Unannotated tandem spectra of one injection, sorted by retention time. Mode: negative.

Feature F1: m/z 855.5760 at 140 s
"m/z","I"
"281.2360","9"
"281.2454","9"
"760.4821","9"
"768.5477","100"
"769.5375","9"
"773.5146","14"
"773.5693","9"
"776.5306","19"
"776.5501","19"
"781.5585","14"
"781.5742","9"
"782.5447","9"
"782.5723","9"
"790.5208","9"
"792.5250","14"
"792.5765","9"
"842.5917","19"
"855.5709","23"

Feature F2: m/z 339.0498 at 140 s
"m/z","I"
"59.0126","100"
"92.9245","33"
"124.0526","100"
"135.0356","67"
"183.0131","33"
"281.0898","100"

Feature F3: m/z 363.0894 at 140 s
"m/z","I"
"59.0115","50"
"61.9928","50"
"135.0242","50"
"135.0324","50"
"281.0875","100"
"281.2454","50"

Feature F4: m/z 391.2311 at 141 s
"m/z","I"
"61.9906","9"
"74.0073","21"
"79.9521","4"
"171.0587","9"
"192.0467","100"
"193.0488","9"
"289.0922","4"
"289.1065","4"
"290.0558","9"
"314.0991","4"
"347.0846","4"

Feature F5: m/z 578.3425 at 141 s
"m/z","I"
"74.0061","50"
"192.0525","100"
"192.0603","50"
"279.2271","50"
"303.2325","50"
"504.2988","50"
"504.3209","50"

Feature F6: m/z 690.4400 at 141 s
"m/z","I"
"192.0564","100"
"193.0430","67"
"201.1104","67"
"227.1923","33"
"227.2050","100"
"255.1039","33"
"255.2229","67"
"281.2430","67"
"289.1041","67"
"426.1940","33"
"549.1067","33"
"550.1147","33"
"690.4410","67"

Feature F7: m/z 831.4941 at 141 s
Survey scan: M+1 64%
"m/z","I"
"61.9873","11"
"327.2279","11"
"328.2352","7"
"746.4849","11"
"752.5437","52"
"753.5693","7"
"756.5463","7"
"756.5695","7"
"757.5437","19"
"757.5862","37"
"772.4830","11"
"772.5260","53"
"772.5651","19"
"772.6080","7"
"773.5144","7"
"773.5613","11"
"776.5421","19"
"831.5015","100"

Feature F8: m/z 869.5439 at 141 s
"m/z","I"
"61.9884","9"
"255.2341","5"
"281.2430","5"
"283.2377","5"
"327.2253","9"
"327.2406","7"
"722.4983","5"
"766.5233","11"
"767.5428","5"
"790.5443","100"
"791.5402","9"
"794.5792","5"
"795.5856","21"
"795.6014","5"
"795.6331","5"
"796.5847","12"
"864.5623","14"
"864.6078","7"

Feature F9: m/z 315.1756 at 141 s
"m/z","I"
"41.9997","25"
"74.0218","50"
"123.0546","25"
"124.0463","100"
"124.0573","50"
"126.0040","25"
"147.0377","25"
"149.0448","25"
"168.1711","25"
"180.1672","25"
"223.0244","25"
"227.0589","25"
"237.2016","75"
"255.2296","25"
"269.1736","25"
"269.1875","50"
"271.0419","25"

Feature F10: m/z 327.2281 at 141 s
"m/z","I"
"59.0147","100"
"124.0463","50"
"211.1339","100"
"237.1972","100"

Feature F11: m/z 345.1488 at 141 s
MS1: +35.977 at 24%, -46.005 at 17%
"m/z","I"
"59.0147","100"
"61.9873","100"
"74.0181","100"
"87.0052","100"
"88.0041","100"
"88.0134","100"
"111.0517","100"
"124.0526","100"
"165.0533","100"
"166.1128","100"
"235.1415","100"
"311.1724","100"

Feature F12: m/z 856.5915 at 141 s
"m/z","I"
"281.2477","7"
"327.2228","5"
"357.2814","5"
"716.5318","13"
"717.5101","5"
"728.5540","100"
"729.5024","7"
"729.5707","10"
"752.5514","5"
"774.5190","5"
"774.5464","7"
"782.5682","12"
"782.6193","5"
"790.5443","18"
"790.5917","5"
"802.5445","7"
"802.5883","12"
"856.5986","10"

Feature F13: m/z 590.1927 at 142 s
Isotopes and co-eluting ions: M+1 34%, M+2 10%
"m/z","I"
"74.0048","8"
"124.0494","30"
"192.0524","100"
"193.0428","8"
"256.0900","15"
"256.2451","8"
"281.2334","8"
"289.1015","15"
"333.0691","8"

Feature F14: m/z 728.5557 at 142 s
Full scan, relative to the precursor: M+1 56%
"m/z","I"
"168.0397","3"
"192.0407","2"
"241.2175","2"
"253.2176","11"
"255.2317","8"
"265.2114","2"
"267.2220","5"
"268.2406","3"
"279.2316","8"
"281.2451","54"
"282.2499","5"
"446.3019","3"
"464.3025","5"
"478.2884","3"
"490.3513","3"
"492.3322","5"
"726.5371","33"
"728.5496","100"

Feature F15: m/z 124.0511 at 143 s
"m/z","I"
"79.9546","100"

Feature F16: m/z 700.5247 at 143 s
"m/z","I"
"152.9903","2"
"192.0465","5"
"253.2131","59"
"254.2248","5"
"254.2382","2"
"255.2272","5"
"256.2339","2"
"281.2428","34"
"282.0941","2"
"282.2499","5"
"287.1433","2"
"417.2314","5"
"418.2423","5"
"436.2808","5"
"464.3055","5"
"498.2833","26"
"499.2875","5"
"700.5160","100"

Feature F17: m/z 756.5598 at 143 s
"m/z","I"
"253.2176","5"
"259.2432","3"
"267.2289","18"
"279.2340","3"
"281.2475","42"
"301.2145","3"
"303.2298","72"
"304.2363","3"
"392.2337","3"
"418.2768","3"
"436.2750","8"
"506.3199","3"
"674.4803","5"
"675.4915","3"
"720.4747","5"
"722.5129","95"
"723.5141","21"
"756.5650","100"

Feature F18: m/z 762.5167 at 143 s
"m/z","I"
"59.0136","4"
"253.2176","6"
"255.2272","10"
"267.2381","6"
"281.2546","19"
"283.2422","10"
"301.2194","10"
"303.2274","10"
"303.2469","6"
"327.2353","30"
"452.2705","6"
"688.5072","18"
"688.5551","21"
"722.5091","24"
"756.5728","46"
"756.6153","18"
"757.5663","6"
"762.5132","100"

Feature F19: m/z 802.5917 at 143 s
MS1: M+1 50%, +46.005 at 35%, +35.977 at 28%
"m/z","I"
"253.2198","3"
"255.2339","5"
"267.2336","3"
"279.2269","3"
"281.2428","6"
"283.2351","5"
"327.2302","13"
"688.4924","5"
"688.5515","13"
"722.5129","5"
"728.5610","100"
"729.5437","8"
"742.5583","8"
"756.5457","10"
"756.6037","5"
"762.5171","30"
"762.5753","5"
"763.5146","6"

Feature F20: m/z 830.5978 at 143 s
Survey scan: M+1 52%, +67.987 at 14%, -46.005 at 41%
"m/z","I"
"253.2176","8"
"267.2289","8"
"281.2498","15"
"728.5648","42"
"729.5513","8"
"746.5074","6"
"748.5204","13"
"756.5457","100"
"757.5393","8"
"757.5896","8"
"762.4899","8"
"762.5054","8"
"770.5505","8"
"802.5161","6"
"802.5399","8"
"802.5757","10"
"802.6116","8"
"830.5894","11"

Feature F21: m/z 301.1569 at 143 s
"m/z","I"
"41.9997","11"
"74.0278","100"
"111.0547","21"
"154.1606","21"
"166.1564","32"
"223.1861","53"
"255.1669","21"
"255.1803","21"

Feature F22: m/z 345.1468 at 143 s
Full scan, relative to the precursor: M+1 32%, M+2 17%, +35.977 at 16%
"m/z","I"
"41.9978","25"
"59.0126","25"
"61.9873","25"
"74.0230","100"
"87.0065","50"
"166.1219","50"
"166.1564","25"
"193.1309","25"
"223.1672","25"
"223.1840","75"
"235.1394","25"
"255.1736","50"
"267.1741","50"
"299.1577","50"
"311.1427","25"

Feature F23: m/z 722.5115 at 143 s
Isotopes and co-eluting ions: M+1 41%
"m/z","I"
"259.2366","6"
"303.2277","100"
"304.2268","5"
"418.2570","4"
"436.2490","3"
"436.2754","10"
"722.5023","95"

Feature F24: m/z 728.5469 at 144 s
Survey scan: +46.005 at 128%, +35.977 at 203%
"m/z","I"
"239.1989","3"
"253.2178","25"
"255.2275","5"
"267.2315","14"
"279.2343","7"
"280.2378","3"
"281.2454","42"
"282.2549","7"
"303.2325","5"
"462.2977","3"
"464.2817","5"
"464.2999","3"
"492.3576","3"
"645.4352","3"
"722.5173","15"
"726.4886","8"
"726.5265","25"
"728.5541","100"

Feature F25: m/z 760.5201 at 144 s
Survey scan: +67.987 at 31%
"m/z","I"
"59.0158","7"
"253.2178","7"
"255.2319","7"
"256.2409","7"
"269.2498","7"
"281.2454","44"
"282.2549","11"
"283.2378","7"
"327.2330","40"
"450.2919","11"
"685.5283","7"
"686.5146","14"
"687.5349","11"
"728.5314","29"
"728.5769","14"
"758.5266","20"
"758.5807","59"
"760.5286","100"

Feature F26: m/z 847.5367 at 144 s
"m/z","I"
"61.9929","81"
"87.0091","18"
"115.0330","7"
"281.2501","15"
"282.2549","11"
"740.5195","11"
"740.5463","11"
"756.5464","84"
"756.6160","11"
"770.5591","21"
"770.5746","36"
"771.5540","11"
"771.5775","18"
"772.5692","18"
"773.5849","100"
"830.4850","11"
"830.5700","11"
"830.6348","11"

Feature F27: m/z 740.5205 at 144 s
"m/z","I"
"253.2223","16"
"255.2365","34"
"267.2292","14"
"277.2069","6"
"277.2163","6"
"279.2366","31"
"281.2454","29"
"282.2549","4"
"303.2350","6"
"304.2268","6"
"305.2496","8"
"305.2595","4"
"480.3038","6"
"730.5505","90"
"731.4623","6"
"731.5383","18"
"731.5649","8"
"740.5157","100"

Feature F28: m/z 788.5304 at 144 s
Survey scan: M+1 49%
"m/z","I"
"251.1939","2"
"253.2223","15"
"281.2525","10"
"283.2449","8"
"303.2350","14"
"327.2280","34"
"478.2858","10"
"480.2977","4"
"480.3130","3"
"506.2730","3"
"714.5061","85"
"715.5168","4"
"716.5207","11"
"717.5328","3"
"764.4979","4"
"766.5273","65"
"767.5353","6"
"788.5229","100"

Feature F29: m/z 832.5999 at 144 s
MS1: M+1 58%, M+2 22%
"m/z","I"
"87.0117","2"
"253.2134","3"
"279.2390","2"
"281.2501","5"
"730.5581","6"
"730.5961","3"
"740.1946","2"
"742.5399","100"
"743.5396","14"
"757.5555","2"
"758.5730","22"
"759.5679","2"
"816.5856","13"
"817.5535","2"

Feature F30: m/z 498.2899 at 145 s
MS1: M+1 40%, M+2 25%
"m/z","I"
"171.0569","2"
"192.0467","2"
"496.7134","2"
"498.2868","100"

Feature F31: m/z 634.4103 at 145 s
"m/z","I"
"168.0344","10"
"171.1029","100"
"192.0428","10"
"255.2431","38"
"396.1593","10"
"480.2945","29"
"480.3160","29"
"498.2805","10"
"555.2515","10"
"634.4019","69"

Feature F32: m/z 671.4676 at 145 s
"m/z","I"
"152.9939","11"
"171.0992","16"
"227.2029","5"
"251.2005","11"
"253.2133","43"
"255.2319","16"
"281.2477","16"
"389.2094","11"
"391.2078","5"
"407.2211","11"
"415.2164","5"
"417.2403","11"
"418.2685","5"
"435.2457","11"
"480.3006","11"
"634.3594","11"
"634.4019","11"
"671.4736","100"

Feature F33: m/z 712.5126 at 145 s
"m/z","I"
"227.1986","11"
"253.2200","57"
"255.2274","23"
"267.2429","23"
"279.2295","11"
"280.2330","11"
"281.2477","34"
"293.2425","11"
"389.1983","11"
"435.2340","11"
"671.4189","23"
"671.4663","100"
"672.4498","23"
"672.5044","23"
"712.5204","64"

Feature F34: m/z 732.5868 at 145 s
"m/z","I"
"78.9577","27"
"249.1824","18"
"253.2155","18"
"254.2160","18"
"255.2319","37"
"256.2498","18"
"267.2337","18"
"268.2408","27"
"269.2336","18"
"281.2454","37"
"282.2477","18"
"671.4736","27"
"712.4717","27"
"712.4904","27"
"712.5429","27"
"713.5410","27"
"715.4828","27"
"732.5874","100"

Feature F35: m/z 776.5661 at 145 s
"m/z","I"
"59.0136","3"
"227.2029","6"
"239.1989","3"
"241.2264","3"
"253.2155","13"
"255.2319","5"
"267.2383","3"
"301.2099","6"
"303.2251","5"
"327.2253","3"
"329.2441","5"
"357.2708","6"
"466.3215","3"
"702.5411","100"
"703.5396","15"
"716.5130","13"
"736.4908","15"
"737.4903","5"

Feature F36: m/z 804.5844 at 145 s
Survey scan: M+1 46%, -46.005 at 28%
"m/z","I"
"253.2155","5"
"255.2319","7"
"267.2361","7"
"281.2501","4"
"702.5300","19"
"716.5206","3"
"730.5465","100"
"731.5419","11"
"731.5647","9"
"744.5589","7"
"776.5578","8"

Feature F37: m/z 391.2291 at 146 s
"m/z","I"
"59.0136","9"
"61.9884","26"
"74.0073","26"
"124.0526","35"
"153.0008","9"
"192.0447","100"
"255.2297","26"
"255.2409","9"
"290.0582","17"
"300.1037","9"
"348.0775","9"

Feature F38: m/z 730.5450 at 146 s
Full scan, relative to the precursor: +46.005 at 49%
"m/z","I"
"192.0486","6"
"227.1986","24"
"241.2198","34"
"253.2155","100"
"254.2205","6"
"255.2319","63"
"256.2363","6"
"267.2269","67"
"269.2520","6"
"269.2635","6"
"281.2501","76"
"391.2301","6"
"452.2798","6"
"466.3033","9"
"480.2975","9"
"688.4708","41"
"688.5446","30"
"689.4962","12"

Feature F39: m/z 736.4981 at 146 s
"m/z","I"
"227.2050","7"
"241.2111","7"
"253.2178","12"
"255.2341","22"
"267.2245","12"
"281.2477","29"
"301.2148","17"
"303.2349","16"
"303.2496","10"
"304.2365","5"
"452.2888","5"
"662.4559","9"
"688.5040","10"
"730.5275","100"
"731.4241","7"
"731.5039","7"
"731.5343","31"
"736.4947","55"

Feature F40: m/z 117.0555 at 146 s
"m/z","I"
"71.0469","5"
"99.9300","100"

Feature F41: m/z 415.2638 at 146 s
"m/z","I"
"59.0093","7"
"71.9868","7"
"74.0072","62"
"74.0254","14"
"75.0054","7"
"171.0532","7"
"192.0446","100"
"193.0370","7"
"289.1016","7"
"306.2396","7"
"337.2829","35"
"381.2610","7"
"381.2857","7"

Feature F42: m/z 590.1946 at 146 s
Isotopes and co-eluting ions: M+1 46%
"m/z","I"
"74.0048","12"
"171.0587","6"
"171.1009","12"
"192.0485","100"
"255.2385","50"
"283.2636","24"
"289.0896","6"
"333.0846","12"
"391.2132","6"
"480.2881","12"

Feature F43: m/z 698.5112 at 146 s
"m/z","I"
"227.1879","2"
"253.2199","36"
"254.2204","4"
"255.2295","4"
"279.2340","20"
"281.2452","4"
"282.2570","4"
"287.1339","2"
"391.2104","2"
"418.2510","2"
"436.2663","2"
"462.2913","2"
"480.2788","2"
"672.4968","27"
"673.4628","4"
"673.4883","2"
"673.5247","2"
"698.5020","100"

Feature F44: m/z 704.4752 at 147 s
"m/z","I"
"78.9601","20"
"227.2028","20"
"241.2175","39"
"253.2199","100"
"254.2226","39"
"255.2363","39"
"279.2270","20"
"279.2481","20"
"391.2271","30"
"433.2310","20"
"451.2283","20"
"462.2974","20"
"672.4603","20"
"672.5041","30"
"687.4496","20"
"698.4834","73"
"698.5057","67"
"699.5013","39"

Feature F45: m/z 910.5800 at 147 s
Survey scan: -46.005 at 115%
"m/z","I"
"179.0354","2"
"253.2177","36"
"254.2226","4"
"255.2340","13"
"281.2523","11"
"480.2942","3"
"480.3343","2"
"714.5018","3"
"714.5356","2"
"716.5127","100"
"717.5098","6"
"717.5323","10"
"910.5853","3"

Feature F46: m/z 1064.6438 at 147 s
"m/z","I"
"179.0260","4"
"192.0524","16"
"253.2154","16"
"281.2405","12"
"289.0896","4"
"289.8355","4"
"305.0187","4"
"333.0846","12"
"714.4980","4"
"716.5164","100"
"717.4759","4"
"717.5286","20"
"717.5511","4"
"910.5260","4"
"910.5641","12"
"910.6065","12"
"910.6362","4"
"1064.6372","41"

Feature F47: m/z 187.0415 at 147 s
"m/z","I"
"42.9999","8"
"65.9951","8"
"71.0137","8"
"115.0224","100"
"187.0440","16"

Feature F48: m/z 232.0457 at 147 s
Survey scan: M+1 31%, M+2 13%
"m/z","I"
"59.0179","67"
"61.9884","33"
"115.0254","100"
"118.0286","33"
"118.0408","33"
"119.0352","33"
"161.0343","33"
"162.0344","67"
"189.0441","67"
"190.0287","67"

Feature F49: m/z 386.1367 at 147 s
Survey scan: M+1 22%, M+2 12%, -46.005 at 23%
"m/z","I"
"59.0136","33"
"61.9906","100"
"129.0585","67"
"223.1733","67"
"267.1647","33"
"267.1785","100"
"291.2030","33"

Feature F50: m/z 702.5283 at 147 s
"m/z","I"
"227.1985","16"
"239.2031","7"
"241.2132","11"
"253.2154","68"
"254.2181","11"
"255.2295","13"
"267.2336","17"
"281.2452","38"
"282.2594","7"
"436.2751","4"
"436.2986","4"
"466.3182","4"
"688.4852","4"
"690.4629","4"
"690.5035","19"
"690.5330","9"
"700.5087","61"
"702.5222","100"

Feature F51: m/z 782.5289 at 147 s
"m/z","I"
"61.9917","4"
"227.2006","4"
"253.2132","16"
"255.2295","9"
"283.2352","5"
"327.2226","4"
"327.2506","4"
"478.2762","4"
"688.4926","100"
"689.4737","7"
"689.5069","7"
"700.4939","9"
"700.5311","5"
"701.5281","4"
"702.4775","4"
"702.5035","9"
"702.5370","4"
"762.5134","38"

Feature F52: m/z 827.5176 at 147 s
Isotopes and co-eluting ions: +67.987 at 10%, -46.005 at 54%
"m/z","I"
"281.2523","14"
"283.2352","5"
"327.2252","5"
"366.2207","5"
"452.2706","5"
"478.2855","5"
"688.4890","48"
"688.5221","19"
"688.5553","9"
"700.5125","9"
"742.5355","9"
"745.5404","14"
"762.4979","19"
"782.5089","9"
"782.5363","14"
"782.5638","9"
"783.4721","9"
"827.5189","100"

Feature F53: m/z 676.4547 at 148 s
"m/z","I"
"227.1985","100"
"241.2284","29"
"253.2109","10"
"255.2295","10"
"394.1535","10"
"431.2065","10"
"466.2756","10"
"631.4814","10"

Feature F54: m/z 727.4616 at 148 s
"m/z","I"
"227.2006","20"
"241.2088","13"
"253.2109","7"
"255.2339","27"
"267.2289","20"
"279.2293","13"
"280.2328","7"
"281.2499","100"
"282.2452","27"
"292.2422","7"
"391.2187","13"
"391.2354","13"
"463.2978","20"
"464.2843","13"
"645.4453","77"
"676.4633","20"
"676.4889","27"
"727.4578","27"

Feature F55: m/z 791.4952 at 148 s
"m/z","I"
"253.2221","7"
"254.2180","4"
"255.2317","4"
"281.2522","2"
"716.5125","9"
"717.5284","100"
"718.5262","5"
"727.5488","3"

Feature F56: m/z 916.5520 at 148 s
"m/z","I"
"253.2198","6"
"254.2180","4"
"255.2339","3"
"281.2357","2"
"281.2451","2"
"282.2641","2"
"715.2568","2"
"716.4974","7"
"717.4456","3"
"717.5209","100"
"718.5186","5"
"718.5563","4"
"732.4576","2"
"732.5146","2"
"742.5315","3"
"744.5545","3"
"791.5515","12"
"916.5437","3"

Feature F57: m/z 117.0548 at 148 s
"m/z","I"
"99.9285","100"

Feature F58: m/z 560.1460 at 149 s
"m/z","I"
"74.0048","33"
"192.0348","33"
"192.0465","100"

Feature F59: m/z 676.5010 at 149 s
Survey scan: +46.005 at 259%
"m/z","I"
"192.0465","10"
"227.2069","42"
"241.2175","84"
"524.2804","10"
"676.4962","100"

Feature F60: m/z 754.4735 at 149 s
"m/z","I"
"61.9873","30"
"227.2069","15"
"253.2109","30"
"253.2265","30"
"255.2272","15"
"267.2289","15"
"277.2137","15"
"279.2129","15"
"281.2499","15"
"305.2297","15"
"452.2705","30"
"662.4735","45"
"662.4952","15"
"690.5107","100"
"691.5080","30"
"704.5122","30"
"712.4786","60"
"712.5199","30"

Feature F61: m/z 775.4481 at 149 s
"m/z","I"
"253.2153","16"
"255.2295","16"
"281.2404","16"
"283.2470","16"
"327.2353","16"
"328.2299","16"
"672.4601","16"
"673.4480","16"
"673.4844","16"
"690.5144","32"
"701.5280","40"
"702.5034","56"
"702.5369","100"
"702.5742","16"
"712.4899","16"
"716.5351","16"
"754.4408","16"
"754.5489","24"

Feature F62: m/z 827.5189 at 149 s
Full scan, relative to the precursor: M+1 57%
"m/z","I"
"61.9895","5"
"253.2153","5"
"256.2406","5"
"281.2499","7"
"701.5205","7"
"701.5354","5"
"702.5071","5"
"702.5332","5"
"742.5123","5"
"742.5276","7"
"745.4597","5"
"745.5441","9"
"753.5457","5"
"775.4377","5"
"775.4691","9"
"775.5278","9"
"775.5786","5"
"827.5146","100"

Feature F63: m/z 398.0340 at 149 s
"m/z","I"
"61.9862","31"
"61.9939","31"
"271.0788","16"
"350.9276","16"
"352.0340","100"
"398.0296","16"

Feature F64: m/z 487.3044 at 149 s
"m/z","I"
"92.9272","50"
"192.0505","100"
"193.0547","50"
"352.0340","50"
"444.1496","50"

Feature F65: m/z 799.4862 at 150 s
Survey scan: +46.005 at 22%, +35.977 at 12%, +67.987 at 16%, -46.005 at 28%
"m/z","I"
"224.0580","3"
"227.2028","17"
"253.2132","7"
"255.2161","3"
"281.2641","7"
"301.2074","3"
"303.2226","3"
"452.2618","3"
"480.3098","7"
"662.4738","100"
"663.4760","7"
"663.4941","14"
"714.4982","10"
"717.5212","14"
"736.4716","10"
"736.5364","10"
"763.4024","10"
"799.4901","82"

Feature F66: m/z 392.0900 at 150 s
"m/z","I"
"59.0158","25"
"61.9906","50"
"71.9892","25"
"74.0048","100"
"174.0118","25"
"192.0505","100"
"193.0488","75"
"204.0663","25"

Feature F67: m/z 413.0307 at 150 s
"m/z","I"
"59.0158","67"
"165.0551","33"
"174.0544","100"
"192.0525","67"
"193.0566","33"
"283.1360","33"

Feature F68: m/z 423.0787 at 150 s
"m/z","I"
"59.0169","67"
"61.9862","33"
"90.9414","67"
"137.0729","33"
"149.0585","33"
"169.0961","100"
"255.1196","33"
"287.1364","67"
"291.0976","33"

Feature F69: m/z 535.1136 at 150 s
"m/z","I"
"171.0532","67"
"179.0355","100"
"192.0486","100"
"201.0088","33"
"201.0168","67"
"281.2453","33"
"282.2500","33"
"287.1411","33"

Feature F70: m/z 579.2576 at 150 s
"m/z","I"
"152.9938","33"
"192.0505","67"
"224.0664","33"
"255.2341","67"
"280.2423","33"
"304.2340","33"
"329.2491","33"
"391.0410","33"
"404.0175","33"
"480.3005","100"
"481.3142","33"
"506.3329","67"
"554.2949","33"

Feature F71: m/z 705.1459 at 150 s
"m/z","I"
"74.0048","9"
"192.0564","100"
"227.1922","9"
"227.2071","9"
"241.2154","17"
"253.2177","64"
"255.2273","9"
"267.2383","9"
"289.0992","17"
"289.1136","9"
"333.0898","17"
"564.0902","17"
"564.1069","17"
"686.4702","35"
"686.5180","43"
"687.4830","17"
"687.5235","26"
"687.5529","35"

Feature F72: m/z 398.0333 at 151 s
"m/z","I"
"61.9895","13"
"352.0443","100"
"353.0415","13"

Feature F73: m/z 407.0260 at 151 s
"m/z","I"
"59.0168","25"
"74.0060","75"
"192.0465","100"
"352.0311","50"
"389.1009","25"

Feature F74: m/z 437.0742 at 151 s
"m/z","I"
"61.9872","7"
"152.9972","7"
"171.0604","7"
"174.0561","100"
"179.0372","7"
"192.0367","7"
"192.0504","7"
"209.0867","7"
"239.9533","7"
"255.1082","13"
"256.9451","7"
"281.0542","13"
"311.0829","13"
"311.0928","7"
"353.0547","20"
"355.0641","20"

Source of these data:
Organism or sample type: Homo sapiens
MS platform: ABI Sciex 6600 TripleTOF
Sample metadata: genotype: circLARP2 knockout; material: Cultured cells; strain: PLC/PRF/5 (PLC) hepatocellular carcinoma cell line; chromatography: HILIC; ACQUITY UPLC BEH Amide (100 x 2.1mm,1.7um)
Title: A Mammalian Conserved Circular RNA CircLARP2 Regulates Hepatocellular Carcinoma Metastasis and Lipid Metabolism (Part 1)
